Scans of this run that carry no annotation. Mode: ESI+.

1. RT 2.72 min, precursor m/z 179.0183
strong (>30%): 101.0033
medium (5-30%): 101.0762 147.9425 148.0022 149.0201 153.9170 161.1123 164.0498 169.0426

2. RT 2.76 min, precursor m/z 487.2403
strong (>30%): 353.2513 371.2593
medium (5-30%): 82.0667 109.9934 145.1000 147.1147 173.1305 175.1469 183.1553 187.1090 199.1479 219.1364 233.1566 235.1143 257.1532 283.2101 322.1247 341.2014 355.2633 372.2623 379.1599 389.2674 391.2624 391.3170 405.2853 414.2011 417.2706 485.7218

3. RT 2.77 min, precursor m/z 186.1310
strong (>30%): 163.1148 181.1253 186.1319
medium (5-30%): 75.0273 79.0196 96.0168 113.9609 136.0068 145.0866 156.0530 161.9752 164.1177 181.9536 182.1345
weak (<5%): 164.0266

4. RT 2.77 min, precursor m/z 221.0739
strong (>30%): 221.0731
medium (5-30%): 134.9558 136.0173 150.0358 158.0517 177.0487 181.0581 198.1359
weak (<5%): 79.0186 106.1376 119.9777 149.0166 161.1040 170.9989 178.1194 179.0896 196.9382 202.0566

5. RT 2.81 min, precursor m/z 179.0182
strong (>30%): 101.0027
medium (5-30%): 79.0246 134.9470 140.0130 152.9670 154.9413 157.0189 176.0323
weak (<5%): 179.0180

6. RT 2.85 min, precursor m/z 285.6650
strong (>30%): 215.1218 224.1255 233.1298 251.1384 260.1474 272.1564 274.1582
medium (5-30%): 79.0202 85.0690 107.0838 159.1183 179.1066 190.0909 194.1090 203.0564 203.1006 206.1093 225.1269 229.1238 233.0744 242.1339 245.1017 253.0779 253.1862 254.1388 261.1504 263.0994 263.1539

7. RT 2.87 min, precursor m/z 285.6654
strong (>30%): 215.1201 224.1252 233.1282 242.1393 251.1407 260.1461 272.1566
medium (5-30%): 141.9947 165.0619 177.0912 184.0933 190.0938 197.1095 206.1177 212.1051 215.0665 217.0758 217.1211 223.1185 244.8446 245.1351 253.1926 261.1488 262.8209 263.1514 274.1596 274.8929 275.1482

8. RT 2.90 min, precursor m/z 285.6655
strong (>30%): 215.1201 224.1245 233.1276 242.1347 251.1401 260.1454 272.1542 274.1596
medium (5-30%): 83.9909 116.0295 161.0963 177.0838 178.0918 187.1101 191.1030 200.1126 206.1186 225.1229 237.1257 243.1372 251.3153 254.1484 263.1431 263.1603 265.1471 267.1359 283.1176 283.1624

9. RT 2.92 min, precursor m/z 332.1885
strong (>30%): 332.1907
medium (5-30%): 79.0188 86.0073 107.0858 132.0130 133.1036 149.0609 152.9510 155.1059 168.1076 169.0675 199.1503 204.0799 216.2064 223.8306 224.1432 240.1389 249.0553 254.1216 258.1162 263.0821 266.0142 271.1430 282.1361 287.2231 288.1487 292.3308 314.2795

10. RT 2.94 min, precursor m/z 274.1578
strong (>30%): 113.9652 133.1022 174.0863 181.1610 187.1595 200.1133 215.1254 224.0577 224.1270 233.1311 235.1297 251.1438 264.3204 272.1167 272.1542 272.2249 274.1556
medium (5-30%): 95.0868 109.1022 131.0007 153.0235 159.0897 161.1408 185.0868 209.0899 216.1235 242.1369 244.1395

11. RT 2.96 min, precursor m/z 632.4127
strong (>30%): 429.2320 447.2405 632.4202
medium (5-30%): 86.0973 120.0829 177.1146 183.1451 218.9788 337.2567 341.2444 355.2603 356.2669 364.2328 373.2229 373.2703 382.2463 391.2289 391.2880 430.2314 446.2775 451.2480 456.2487 465.2519 483.2575 565.8250 592.8996 629.7886 630.2913

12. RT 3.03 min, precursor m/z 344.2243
strong (>30%): 344.2248
medium (5-30%): 133.0813 163.0732 179.0240 240.2304 253.2392 255.1017 255.1858 263.1330 298.2169 299.2098 301.1763 325.2396 326.2622 340.8569 342.2083
weak (<5%): 84.0714 93.0575 111.0840 135.1160 189.0394 196.1686 197.1276 275.1567 292.1495 314.1805 325.1257 325.1894

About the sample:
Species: Mus musculus
Acquired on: maXis
Preparation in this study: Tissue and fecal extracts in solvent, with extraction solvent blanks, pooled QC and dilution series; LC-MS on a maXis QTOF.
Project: CalTech murine model autism study
